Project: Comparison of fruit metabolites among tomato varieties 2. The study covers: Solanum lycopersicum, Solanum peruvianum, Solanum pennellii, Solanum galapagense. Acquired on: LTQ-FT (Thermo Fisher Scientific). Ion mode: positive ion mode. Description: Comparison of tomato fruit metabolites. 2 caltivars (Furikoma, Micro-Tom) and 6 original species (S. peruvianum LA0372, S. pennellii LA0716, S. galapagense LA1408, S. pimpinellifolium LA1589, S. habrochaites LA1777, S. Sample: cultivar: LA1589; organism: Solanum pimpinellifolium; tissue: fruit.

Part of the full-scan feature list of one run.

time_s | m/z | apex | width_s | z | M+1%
2751 | 378.019 | 7.1e3 | 31 | - | -
2751 | 863.555 | 6.6e3 | 20 | - | -
2757 | 382.030 | 1.9e4 | 18 | - | -
2757 | 539.620 | 1.5e4 | 22 | - | -
2757 | 1102.667 | 6.4e3 | 13 | - | -
2757 | 460.427 | 5.9e3 | 18 | - | -
2757 | 379.044 | 5.7e3 | 11 | - | -
2759 | 236.184 | 8.5e4 | 5 | - | -
2759 | 932.634 | 1.7e4 | 47 | - | -
2759 | 818.415 | 1.2e4 | 29 | - | -
2761 | 553.263 | 9.2e3 | 15 | - | -
2762 | 338.342 | 1.9e4 | 18 | - | -
2762 | 474.432 | 1.5e4 | 47 | - | -
2762 | 915.608 | 1.3e4 | 43 | - | -
2762 | 759.556 | 1.0e4 | 15 | - | -
2762 | 425.372 | 9.2e3 | 26 | - | -
2762 | 810.886 | 6.6e3 | 16 | - | -
2762 | 379.046 | 5.6e3 | 18 | - | -
2764 | 461.419 | 4.2e4 | 45 | - | -
2764 | 327.272 | 1.6e4 | 15 | - | -
2764 | 933.637 | 1.0e4 | 40 | - | -
2764 | 469.347 | 9.5e3 | 128 | - | -
2764 | 810.436 | 8.1e3 | 18 | - | -
2764 | 235.175 | 7.2e3 | 53 | - | -
2766 | 541.283 | 3.2e4 | 37 | - | -
2766 | 502.375 | 3.0e4 | 20 | 1 | 31
2766 | 309.998 | 2.2e4 | 11 | - | -
2766 | 460.409 | 2.1e4 | 56 | - | -
2766 | 311.995 | 9.0e3 | 33 | - | -
2766 | 376.050 | 7.3e3 | 24 | - | -
2766 | 1132.742 | 5.5e3 | 11 | - | -
2768 | 443.383 | 1.7e4 | 35 | - | -
2768 | 540.604 | 1.1e4 | 44 | - | -
2770 | 308.001 | 2.6e4 | 61 | - | -
2770 | 1051.668 | 1.7e4 | 42 | - | -
2771 | 458.348 | 2.7e4 | 20 | - | -
2771 | 338.342 | 1.9e4 | 20 | - | -
2771 | 650.441 | 1.3e4 | 59 | - | -
2773 | 444.392 | 3.0e4 | 45 | - | -
2773 | 426.382 | 2.3e4 | 42 | - | -
2773 | 969.582 | 1.0e4 | 9 | - | -
2773 | 541.274 | 7.3e3 | 13 | - | -
2775 | 484.416 | 2.0e4 | 27 | - | -
2775 | 414.322 | 1.7e4 | 7 | - | -
2775 | 376.023 | 8.1e3 | 24 | - | -
2775 | 377.047 | 8.0e3 | 18 | - | -
2777 | 804.505 | 3.6e4 | 15 | 1 | 45
2777 | 1123.724 | 6.4e3 | 15 | - | -
2779 | 382.030 | 1.6e4 | 44 | - | -
2779 | 461.413 | 9.7e3 | 24 | - | -
2779 | 697.482 | 8.7e3 | 9 | - | -
2781 | 609.241 | 8.3e3 | 42 | - | -
2782 | 414.322 | 2.0e4 | 7 | - | -
2782 | 470.358 | 1.3e4 | 44 | - | -
2782 | 380.042 | 9.6e3 | 38 | - | -
2784 | 381.036 | 2.4e4 | 33 | - | -
2784 | 811.401 | 1.2e4 | 35 | - | -
2786 | 378.020 | 7.1e3 | 28 | - | -
2788 | 788.511 | 1.4e4 | 7 | - | -
2788 | 1139.615 | 1.2e4 | 35 | - | -
2788 | 759.557 | 8.9e3 | 44 | - | -
2790 | 540.623 | 5.7e3 | 14 | - | -
2791 | 484.416 | 1.4e4 | 11 | - | -
2791 | 460.422 | 9.4e3 | 38 | - | -
2791 | 235.175 | 6.5e3 | 25 | - | -
2793 | 858.559 | 2.7e4 | 18 | - | -
2793 | 381.036 | 2.4e4 | 11 | - | -
2793 | 266.233 | 2.2e4 | 78 | - | -
2793 | 841.534 | 1.0e4 | 20 | - | -
2795 | 249.206 | 1.6e4 | 25 | - | -
2795 | 810.381 | 1.2e4 | 120 | 2 | 100
2795 | 1140.616 | 8.6e3 | 32 | - | -
2795 | 375.909 | 4.7e3 | 12 | - | -
2800 | 327.272 | 1.5e4 | 21 | - | -
2800 | 746.500 | 1.4e4 | 30 | - | -
2800 | 1052.671 | 8.7e3 | 12 | - | -
2802 | 541.282 | 2.0e4 | 30 | - | -
2802 | 830.557 | 1.2e4 | 36 | - | -
2804 | 427.394 | 4.0e4 | 25 | 1 | 29
2804 | 461.413 | 6.3e3 | 12 | - | -
2807 | 741.511 | 1.2e4 | 20 | - | -
2809 | 811.402 | 8.7e3 | 17 | - | -
2810 | 710.436 | 4.9e4 | 13 | 1 | 29
2810 | 247.118 | 3.0e4 | 13 | - | -
2810 | 445.405 | 2.0e4 | 27 | - | -
2810 | 941.625 | 1.4e4 | 49 | - | -
2810 | 1103.707 | 1.3e4 | 40 | - | -
2810 | 610.298 | 9.9e3 | 30 | - | -
2810 | 1120.730 | 8.8e3 | 10 | - | -
2810 | 1118.690 | 5.6e3 | 13 | - | -
2812 | 308.001 | 2.9e4 | 15 | - | -
2815 | 846.552 | 1.4e4 | 15 | - | -
2815 | 380.037 | 1.1e4 | 45 | - | -
2817 | 382.030 | 1.9e4 | 40 | - | -
2817 | 609.240 | 7.9e3 | 39 | - | -
2819 | 540.604 | 1.2e4 | 74 | - | -
2819 | 1120.738 | 8.1e3 | 10 | - | -
2819 | 427.388 | 6.6e3 | 23 | - | -
2820 | 609.292 | 3.5e4 | 31 | - | -
2820 | 445.405 | 1.3e4 | 16 | - | -
